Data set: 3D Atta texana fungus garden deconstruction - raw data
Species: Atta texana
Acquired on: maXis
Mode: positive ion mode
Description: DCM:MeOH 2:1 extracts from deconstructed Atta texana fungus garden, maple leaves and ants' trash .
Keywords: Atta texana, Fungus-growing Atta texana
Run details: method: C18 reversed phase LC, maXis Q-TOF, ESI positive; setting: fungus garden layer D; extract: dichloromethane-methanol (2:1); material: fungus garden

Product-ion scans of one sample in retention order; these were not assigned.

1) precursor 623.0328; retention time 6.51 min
#m/z|Intensity
540.0057|100
623.0309|99
477.9895|38
558.0155|30
393.9694|24
455.9866|24
475.9919|22
415.9711|16
541.0095|14
413.9756|12
331.9541|10
457.9818|9
351.9586|8
289.9424|6
353.9539|5
395.9632|4
333.9463|4
269.9349|4
352.9413|4
287.9467|4
245.9386|4
290.9257|4
559.0147|4
373.9636|4

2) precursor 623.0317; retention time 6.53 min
#m/z|Intensity
540.0059|100
623.0319|91
558.0160|36
477.9893|36
475.9926|24
455.9878|23
393.9696|21
413.9794|12
415.9720|12
331.9544|12
541.0076|12
351.9603|8
289.9445|6
309.9499|6
457.9823|5
559.0184|5
329.9589|5
353.9553|5
478.9848|5
333.9515|5
373.9655|4
125.9919|4
269.9384|4
395.9665|4
391.9774|4
290.9299|4
287.9474|3
349.9618|3

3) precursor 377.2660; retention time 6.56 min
#m/z|Intensity
377.2639|100
250.1704|24
375.3031|20
249.1635|15
209.1304|12
251.1741|10
223.1475|8
235.1460|8
208.1242|7
195.1171|7
133.1022|5
157.1043|5
221.1371|5
207.1161|5
234.1390|4
222.1428|4
143.0858|3
236.1478|3
211.1501|3
225.1546|3
182.1066|3
163.0749|3
197.1300|3
189.1634|3
175.1432|3
196.1236|2
229.1932|2
186.1381|2

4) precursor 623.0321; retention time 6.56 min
#m/z|Intensity
540.0060|100
623.0327|87
477.9889|35
558.0165|32
393.9696|24
455.9866|21
475.9936|21
415.9719|13
541.0109|12
413.9753|11
331.9527|11
289.9418|6
351.9599|6
373.9610|6
353.9550|6
457.9815|4
333.9511|4
559.0223|4
269.9379|4
290.9271|4
478.9822|4
291.9397|3
311.9485|3
394.9698|3

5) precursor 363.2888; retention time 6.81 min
#m/z|Intensity
363.2852|100
125.0567|7
217.9568|7
127.0774|6
361.3686|6
209.0912|6
173.1019|6
176.1136|6
213.1633|6
227.0771|5
169.1091|5
149.1337|5
152.1029|5
135.0763|5
201.1650|5
232.0723|5
289.1812|5
221.1503|5
105.0682|5
159.1199|5
334.1722|5
163.1489|4
171.1098|4
193.1216|4
162.0557|4
265.1047|4
314.2158|4

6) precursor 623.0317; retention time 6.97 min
#m/z|Intensity
540.0062|100
623.0313|91
558.0153|34
477.9891|34
607.2528|25
475.9946|24
393.9709|21
455.9898|18
331.9536|16
413.9774|15
415.9720|14
547.2335|14
541.0074|11
575.2294|10
589.2425|9
351.9585|9
608.2573|8
353.9560|7
457.9828|6
529.2242|6
501.2290|6
289.9446|6
373.9655|5
559.0197|5
291.9402|5
576.2292|5
311.9467|4
620.4409|4

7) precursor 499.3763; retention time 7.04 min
#m/z|Intensity
499.3740|100
189.1630|34
135.1166|34
187.1465|24
497.3239|24
201.1624|23
121.1011|20
149.0970|18
231.1333|18
149.1372|17
147.1137|17
159.1147|17
105.0694|17
191.1799|16
459.3473|16
175.1500|16
497.3581|15
243.1711|15
201.1228|15
187.1117|15
303.2338|14
203.1808|14
234.1572|14
173.1335|13
205.1958|13
151.1149|13
107.0868|12
281.1900|12

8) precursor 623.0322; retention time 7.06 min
#m/z|Intensity
540.0051|100
623.0311|92
477.9896|42
558.0165|31
475.9921|24
393.9701|21
455.9870|19
413.9773|16
541.0045|14
415.9723|14
331.9539|14
351.9593|10
457.9822|7
289.9439|6
353.9573|5
311.9474|5
269.9395|5
290.9263|5
349.9644|5
333.9485|5
352.9451|5
395.9665|4
478.9818|4
204.9723|4
373.9632|4
354.9397|4
287.9491|4
309.9517|4

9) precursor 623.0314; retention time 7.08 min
#m/z|Intensity
540.0055|100
623.0314|90
477.9883|42
558.0170|37
393.9703|22
455.9872|21
475.9927|20
413.9763|16
331.9524|14
415.9701|11
541.0089|11
351.9598|9
289.9424|9
353.9560|7
457.9791|6
559.0176|5
373.9620|5
395.9660|5
478.9879|5
269.9369|5
311.9494|5
391.9703|4
247.9318|4
287.9501|4
352.9426|4
291.9391|4
290.0072|4
371.9678|4

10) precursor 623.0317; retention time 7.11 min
#m/z|Intensity
540.0065|100
623.0309|98
477.9905|40
558.0170|34
455.9875|21
393.9713|21
475.9927|19
413.9771|16
415.9715|13
331.9552|11
541.0058|11
351.9606|8
333.9494|6
457.9804|6
291.9394|5
353.9554|5
478.9839|5
411.9822|4
287.9483|4
289.9436|4
269.9369|4
248.9776|4
559.0204|4
373.9618|4

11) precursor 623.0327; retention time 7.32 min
#m/z|Intensity
538.2570|100
565.2437|77
540.0057|42
623.0320|39
566.2493|36
521.2538|32
539.2595|26
466.2355|25
493.2586|22
581.2745|20
607.2549|19
451.2113|18
503.2428|17
465.2281|16
558.0165|16
477.9889|15
537.2489|15
492.2160|13
494.2650|12
547.2324|11
522.2581|11
523.2338|9
393.9701|9
475.9918|9
504.2480|8
455.9872|7
452.2174|7
608.2574|6

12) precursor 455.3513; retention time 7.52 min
#m/z|Intensity
175.1495|100
109.1009|82
147.1173|76
121.1024|75
201.1647|67
135.1170|67
95.0859|59
437.3453|57
187.1479|55
189.1625|55
133.1015|51
173.1329|48
159.1150|48
137.1319|47
203.1766|45
217.1609|43
229.1640|39
239.1772|38
203.1437|37
205.1945|37
453.3300|37
177.1286|37
187.1121|34
233.1571|34
205.1542|34
123.1155|34
131.0834|34
211.1466|34

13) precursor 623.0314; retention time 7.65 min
#m/z|Intensity
623.0327|100
540.0060|92
477.9880|37
558.0161|32
475.9926|24
393.9695|22
455.9895|16
541.0124|14
415.9697|14
331.9547|13
413.9749|11
351.9602|7
457.9860|7
621.2691|6
269.9364|5
478.9928|5
291.9388|5
559.0212|5
329.9599|4
287.9473|4
289.9406|4
125.9914|4
290.9246|4
353.9574|4
349.9623|4

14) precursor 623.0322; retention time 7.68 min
#m/z|Intensity
540.0061|100
623.0309|86
477.9891|41
558.0158|28
393.9701|25
475.9934|21
455.9868|18
413.9749|15
541.0090|12
331.9546|11
415.9732|11
457.9865|6
289.9457|5
351.9611|5
353.9533|4
349.9605|4
269.9366|4
478.9795|4
333.9543|4
311.9452|4
559.0217|4
287.9467|4
329.9543|4
394.9716|4
395.9653|3

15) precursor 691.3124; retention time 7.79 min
#m/z|Intensity
691.3094|100
631.2894|16
593.2764|12
592.2628|4
149.1294|4
632.2933|4
689.3951|4
215.1071|3
689.4752|3
191.1065|3
503.2482|3
175.1110|3
249.1824|3
207.1378|3
165.0893|3
689.4402|3
219.2062|3
149.0941|3
151.1083|3
688.4194|3
109.1022|3
689.5209|2
203.1808|2
453.3428|2
201.1233|2
225.1127|2
137.0997|2
460.2243|2

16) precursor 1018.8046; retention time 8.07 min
#m/z|Intensity
423.3615|100
523.3758|44
521.3597|31
424.3659|27
483.3807|23
405.3494|12
519.3433|11
219.2113|10
205.1586|10
522.3641|9
205.1953|9
484.3877|7
524.3789|7
500.4093|7
395.3651|6
520.3482|6
425.3672|5
175.1125|5
217.1589|4
189.1643|4
406.3554|4
421.3449|4
149.0963|3
163.1479|3
149.1313|2
439.3546|2
187.1478|2
206.1991|2

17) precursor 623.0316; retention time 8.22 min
#m/z|Intensity
623.0317|100
540.0057|98
477.9886|40
558.0156|28
393.9686|20
475.9929|20
455.9882|19
415.9725|17
413.9782|14
541.0074|11
331.9524|11
289.9441|9
351.9604|8
457.9842|7
353.9542|5
373.9650|5
395.9710|5
291.9386|4
423.3576|4
559.0264|4
416.9544|4
333.9514|4
309.9490|3
349.9618|3
478.9861|3

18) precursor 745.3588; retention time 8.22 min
#m/z|Intensity
591.2562|100
727.3445|82
609.2683|53
531.2365|46
728.3472|45
592.2626|40
559.2305|34
532.2421|33
549.2501|33
184.0760|28
743.5305|25
608.2590|24
560.2368|20
503.2492|18
745.3596|18
437.3452|17
165.0908|17
696.3359|17
548.2430|16
293.2094|16
149.1311|16
558.2280|16
515.2462|15
695.3127|15
514.2338|14
189.1609|14
153.0952|13
161.0943|13

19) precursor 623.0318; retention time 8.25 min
#m/z|Intensity
623.0325|100
540.0059|97
477.9900|41
558.0165|34
393.9712|22
475.9911|19
415.9724|17
331.9533|15
413.9745|14
455.9855|13
541.0078|13
423.3579|10
457.9866|9
289.9441|8
351.9608|7
269.9369|5
353.9570|5
287.9485|5
333.9497|5
395.9673|5
373.9652|5
291.9387|4
559.0241|4
309.9525|4
421.3408|4
329.9603|4
542.0090|4
349.9641|4

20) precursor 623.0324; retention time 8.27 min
#m/z|Intensity
540.0076|100
623.0316|95
477.9891|40
558.0141|32
393.9711|26
475.9926|22
455.9881|18
415.9725|13
413.9767|13
331.9540|12
541.0068|12
351.9598|11
289.9424|7
457.9836|7
353.9560|7
291.9356|6
290.9243|5
352.9522|4
478.9942|4
267.9398|4
269.9351|4
287.9478|4
329.9569|4
395.9675|4
245.9377|4
559.0181|4
292.9281|4
248.9835|3

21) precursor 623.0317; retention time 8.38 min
#m/z|Intensity
623.0320|100
540.0051|91
621.3063|51
477.9898|38
558.0165|33
393.9681|24
475.9946|22
561.2856|19
455.9839|17
415.9710|12
331.9534|11
351.9594|9
413.9765|9
541.0073|8
457.9825|8
562.2906|8
333.9462|7
287.9479|6
289.9430|5
353.9562|5
395.9656|5
329.9594|5
478.9846|4
269.9373|4
559.0191|4
414.9707|4
309.9514|3
291.9395|3

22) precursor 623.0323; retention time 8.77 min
#m/z|Intensity
540.0054|100
623.0317|95
477.9896|38
558.0168|32
393.9722|25
475.9937|22
455.9867|21
331.9540|16
413.9775|13
415.9729|9
351.9596|9
541.0097|8
289.9434|6
478.9922|6
353.9547|5
457.9841|5
395.9647|4
333.9508|4
269.9364|4
287.9494|4
309.9517|4
291.9370|4
433.3631|4
329.9620|4
352.9502|4
559.0202|4
373.9651|3
311.9491|3

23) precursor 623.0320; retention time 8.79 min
#m/z|Intensity
540.0051|100
623.0325|99
477.9899|42
558.0175|38
475.9942|20
393.9720|19
455.9895|17
413.9773|14
331.9544|12
351.9596|10
541.0065|9
415.9722|9
289.9436|8
329.9583|5
333.9505|5
373.9657|5
269.9368|5
287.9461|5
391.9808|5
353.9535|5
395.9666|5
457.9784|5
290.9308|4
352.9440|4
478.9858|4
311.9473|4
621.4504|4
414.9681|4

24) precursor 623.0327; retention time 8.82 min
#m/z|Intensity
540.0056|100
623.0328|95
477.9878|33
558.0181|27
393.9700|21
475.9957|20
455.9862|16
415.9709|15
413.9763|14
541.0109|11
351.9602|9
331.9529|9
289.9424|9
457.9818|8
290.9285|6
353.9565|6
373.9649|5
274.9302|5
329.9568|4
333.9507|4
269.9370|4
352.9481|4
155.0705|4
349.9681|4
291.9360|4
395.9671|4
125.9906|4
559.0151|4

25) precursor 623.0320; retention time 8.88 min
#m/z|Intensity
540.0057|100
623.0315|97
477.9897|43
189.1635|36
558.0170|36
393.9716|25
475.9931|22
455.9862|20
415.9723|19
217.1579|19
413.9791|15
235.1682|14
541.0101|12
175.1479|11
271.2061|11
351.9619|11
317.2082|11
331.9550|9
579.4760|8
407.3318|7
311.9490|7
135.1154|6
177.1621|6
291.9388|6
290.9278|6
457.9843|6
429.3742|5
289.9438|5

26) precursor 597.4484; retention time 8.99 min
#m/z|Intensity
597.4484|100
411.3611|21
487.3739|6
412.3648|5
443.3492|4
469.3645|2
488.3751|2
554.4297|2
203.0695|2
444.3543|1
257.1175|1
555.4326|1
409.3496|1
270.1223|1
413.3681|1
191.1803|1
190.0605|1
579.4356|1
271.1298|1

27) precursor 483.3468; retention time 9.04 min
#m/z|Intensity
217.0500|100
483.3471|34
218.0526|13

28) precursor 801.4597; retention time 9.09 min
#m/z|Intensity
593.2742|100
801.4574|53
533.2538|44
592.2678|39
594.2836|25
534.2582|21
472.1478|16
492.1751|15
277.1811|13
443.3458|10
595.2753|9
179.0710|9
203.1443|7
255.1994|7
535.2535|6
121.1064|5
473.1568|5
95.0871|5
135.1147|5
278.1836|5
205.1600|4
411.3605|4
799.5862|4
522.1917|4
187.1469|4
423.3594|4
219.1784|3
232.1382|3

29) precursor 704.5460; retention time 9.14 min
#m/z|Intensity
181.1219|100
182.1253|18
163.1103|15
111.0451|11
135.1155|8
317.1786|7
417.3340|7
229.1221|6
125.0593|6
177.1266|6
145.1005|5
123.1164|4
179.1415|4
203.1044|4
204.1124|4
219.1380|4
189.0921|4
153.1295|4
701.5121|4
205.1245|4
271.1714|3
301.1768|3
199.1126|3
195.1006|3
423.3714|3
422.3462|3
159.1201|3
279.1556|3

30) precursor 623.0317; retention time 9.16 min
#m/z|Intensity
540.0059|100
623.0326|89
310.0711|82
576.3688|75
477.9890|37
577.3721|35
558.0175|33
393.9698|26
455.9845|22
475.9941|21
311.0746|18
415.9720|15
413.9753|13
331.9561|12
541.0082|10
351.9616|9
395.9663|7
457.9841|7
578.3749|7
411.3624|6
329.9606|5
287.9454|5
621.4515|5
559.0205|5
289.9419|4
373.9702|4
353.9583|4
391.9725|4

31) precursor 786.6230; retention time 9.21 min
#m/z|Intensity
165.0910|100
277.1797|39
705.5441|29
706.5496|17
166.0954|10
427.3552|10
295.1900|9
137.0604|8
249.1855|8
687.5342|8
429.3710|8
199.1118|7
278.1828|6
203.1063|6
231.1770|5
723.5533|5
184.0731|5
481.2979|4
707.5527|4
217.1242|3
205.1209|3
428.3611|3
688.5414|3
430.3777|3
189.0916|3
425.3443|3
191.1074|3
175.0739|3

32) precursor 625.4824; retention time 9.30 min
#m/z|Intensity
437.3407|100
622.0292|99
623.0321|32
438.3429|23
181.1224|15
540.0060|14
301.1790|12
183.1369|5
477.9874|5
393.9713|4
231.1014|4
439.3529|4
411.3209|4
273.1873|4
476.0012|4
558.0120|4
163.1131|4
111.0437|3
541.0120|3
413.9771|3
351.9609|3
476.9913|2
453.3370|2
471.3476|2
407.3324|2
179.1408|2
331.9565|2
135.1151|2

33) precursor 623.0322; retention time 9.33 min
#m/z|Intensity
540.0072|100
623.0312|95
477.9903|46
393.9716|35
558.0177|33
437.3389|28
455.9882|23
413.9764|21
475.9940|20
211.0936|14
331.9537|14
541.0090|13
415.9687|13
289.9422|11
351.9616|9
478.9856|8
457.9816|7
291.9375|6
353.9590|6
290.9259|6
411.9782|6
496.0039|6
352.9432|5
433.9825|5
395.9687|5
391.9752|5
287.9506|5
333.9512|5

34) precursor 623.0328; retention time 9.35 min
#m/z|Intensity
623.0326|100
540.0056|79
558.0179|37
477.9893|35
393.9714|27
475.9925|21
541.0082|16
415.9734|15
413.9728|14
331.9551|13
351.9607|13
455.9919|10
181.1211|9
289.9425|7
457.9887|7
373.9628|6
559.0257|6
476.9962|5
395.9666|5
456.9958|5
290.9243|5
353.9522|4
311.9434|4
288.9342|4
245.9445|4
352.9509|4
292.9232|4
189.1655|4

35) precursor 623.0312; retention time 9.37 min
#m/z|Intensity
540.0050|100
623.0321|74
477.9907|39
455.9886|31
558.0165|30
475.9921|22
393.9708|21
415.9712|16
331.9541|16
413.9788|12
289.9443|11
354.9409|9
541.0090|9
352.9516|7
351.9638|7
457.9748|7
478.9870|6
287.9500|6
391.9732|6
291.9399|6
353.9542|5
329.9536|5
290.9318|5
349.9615|4
333.9487|4
494.0006|4
476.9980|4
269.9347|4

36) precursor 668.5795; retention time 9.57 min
#m/z|Intensity
165.0912|100
181.1244|25
423.3651|15
217.1228|12
427.3590|8
163.1099|8
189.1250|8
189.1637|7
385.2353|7
337.3398|6
207.1367|6
205.1225|6
587.5021|6
429.3769|6
203.1087|6
569.4933|6
209.1542|5
291.2035|5
411.3586|5
609.4811|5
431.3893|5
151.1111|5
505.4666|5
187.1477|4
107.0859|4
125.0960|4
135.0803|4
199.1065|4

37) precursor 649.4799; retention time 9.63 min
#m/z|Intensity
649.4796|100
468.3576|22
647.4618|15
646.5094|15
204.1119|15
469.3621|12
647.5095|11
209.1163|8
411.3546|8
495.2668|8
291.1512|7
147.1157|7
191.1809|7
327.3335|6
175.1448|6
191.1091|6
647.4269|6
236.1684|6
645.5131|6
222.1186|6
257.1168|5
95.0857|5
159.1154|5
109.1037|5
439.1957|5
137.1305|5
632.5524|5
216.1808|5

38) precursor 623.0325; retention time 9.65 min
#m/z|Intensity
540.0044|100
623.0354|95
477.9893|51
558.0183|29
475.9924|28
455.9830|24
393.9680|19
541.0156|17
331.9517|15
413.9839|15
415.9703|11
621.4244|11
125.9924|10
309.9501|9
245.9362|9
333.9521|9
353.9545|8
559.0178|7
182.9715|7
267.9352|7
288.9352|7
204.9693|7
456.9970|7
373.9652|6
620.4628|6
371.9648|5
203.1448|5
416.9552|5

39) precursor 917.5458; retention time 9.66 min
#m/z|Intensity
745.3580|100
551.2654|77
917.5356|66
746.3510|52
639.2803|49
593.2753|37
552.2693|35
901.5380|35
623.2484|29
520.2503|28
606.2708|20
533.2540|19
747.3748|18
607.2571|18
608.2619|17
591.2627|17
640.2873|17
702.3456|16
548.2845|15
534.2520|14
646.3209|14
624.2480|13
609.2663|12
883.5419|12
902.5522|12
884.5345|12
701.3328|12
605.2377|11

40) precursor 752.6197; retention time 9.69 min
#m/z|Intensity
437.3408|100
438.3431|31
423.3627|31
424.3655|6
749.5582|5
439.3451|5
167.1054|4
750.5742|3
165.1265|3
391.3386|3
151.1117|3
209.1524|3
411.3609|3
191.1469|3
147.1151|3
453.3336|2
153.0941|2
425.3640|2
397.3508|2

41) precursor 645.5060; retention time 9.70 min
#m/z|Intensity
645.5087|100
643.4835|15
411.3583|14
153.1286|7
232.1746|6
177.0863|6
344.1953|4
195.1379|4
412.3613|4
548.4229|4
421.3484|4
223.1372|4
333.1706|4
395.3397|4
125.0619|4
110.1079|4
203.1370|4
333.2037|4
608.4596|4
163.1108|4
302.2192|4
243.1061|3
135.1197|3
202.1657|3
269.2197|3
315.2014|3
95.0898|3
200.2397|3

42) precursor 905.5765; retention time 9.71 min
#m/z|Intensity
905.5743|100
627.2805|80
567.2594|52
628.2830|38
626.2747|34
631.2554|23
903.5527|20
568.2659|17
593.2357|11
593.2724|10
534.2642|10
902.5651|9
885.5470|9
886.5521|8
533.2470|8
121.1049|7
594.2725|7
535.2374|6
629.2672|6
677.2851|6
611.2621|5
581.2138|5
609.2614|5
549.2529|5
575.2800|5
901.5505|5
595.2656|4
123.0833|4

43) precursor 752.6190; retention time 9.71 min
#m/z|Intensity
437.3403|100
438.3427|35
423.3613|24
424.3675|7
439.3445|4
267.1945|4
453.3362|3
411.3566|2
341.2814|2
191.1782|2
750.5601|2
749.5764|2

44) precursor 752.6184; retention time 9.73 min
#m/z|Intensity
437.3425|100
423.3634|35
438.3436|27
731.5597|14
749.5703|10
424.3596|9
732.5596|8
267.1917|7
439.3526|4
750.5681|4
165.0956|3
147.1121|3
189.1599|3
211.1328|3
215.1788|2
107.0853|2
249.1823|2
733.5555|2
187.1107|2
209.1529|2
97.0968|2
425.3691|2

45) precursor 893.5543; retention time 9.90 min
#m/z|Intensity
539.2403|100
540.2459|35
615.2553|19
893.5532|11
616.2591|11
614.2496|5
541.2458|4
583.2305|4

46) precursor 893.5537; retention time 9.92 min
#m/z|Intensity
539.2418|100
540.2440|40
615.2555|16
893.5560|16
541.2441|6
616.2702|5
614.2516|5
538.2347|3
617.2609|3

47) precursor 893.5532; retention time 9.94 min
#m/z|Intensity
539.2416|100
540.2454|32
615.2581|18
893.5573|13
616.2615|6
541.2483|4
614.2516|4

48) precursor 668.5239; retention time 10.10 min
#m/z|Intensity
605.4571|100
606.4582|42
623.4672|42
163.1115|34
339.1584|19
539.3712|16
624.4670|15
313.1791|13
579.4750|12
607.4598|8
577.4586|7
540.3793|6
340.1610|6
357.1711|5
179.0719|5
189.1639|5
525.4305|4
625.4710|4
311.1613|4
587.4437|4
314.1839|3
580.4797|3
164.1150|3
578.4622|3
668.5184|3
495.3839|3
535.3869|3
521.4016|3

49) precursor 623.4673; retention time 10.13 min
#m/z|Intensity
540.0099|100
605.4582|58
477.9887|47
606.4630|30
558.0164|29
455.9914|20
413.9777|20
475.9911|17
559.0121|17
353.9586|14
373.9576|14
339.1563|13
393.9744|13
331.9500|13
299.1981|13
163.1135|13
313.1840|12
415.9700|12
329.9515|12
311.1611|12
391.9776|11
478.9924|10
621.9168|10
357.1758|9
189.1612|9
395.9649|9
579.4830|9
457.9884|9

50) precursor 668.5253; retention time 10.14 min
#m/z|Intensity
605.4535|100
606.4592|34
163.1113|28
313.1756|22
623.4713|22
339.1504|10
539.3862|10
577.4587|10
540.3799|8
539.3520|8
579.4598|8
107.0852|8
411.3294|7
233.1522|7
340.1617|7
153.0879|6
165.0975|6
149.1315|6
495.3831|6
622.0271|6
423.3686|6
521.4098|6
123.1184|6
321.1512|5
665.5805|5
405.3376|5
203.1820|5
287.1920|5

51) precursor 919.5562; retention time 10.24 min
#m/z|Intensity
691.3120|100
692.3140|49
919.5592|47
673.3048|34
901.5466|27
903.5551|21
591.2603|20
593.2772|17
693.3200|16
902.5486|14
674.3000|13
621.2279|12
904.5659|10
608.2609|10
679.3090|10
609.2743|8
520.2419|8
690.3116|7
622.2327|7
625.2546|7
625.2211|6
592.2678|6
623.2507|5
536.2391|5
635.2794|5
613.2858|5
503.2424|5
537.2440|5
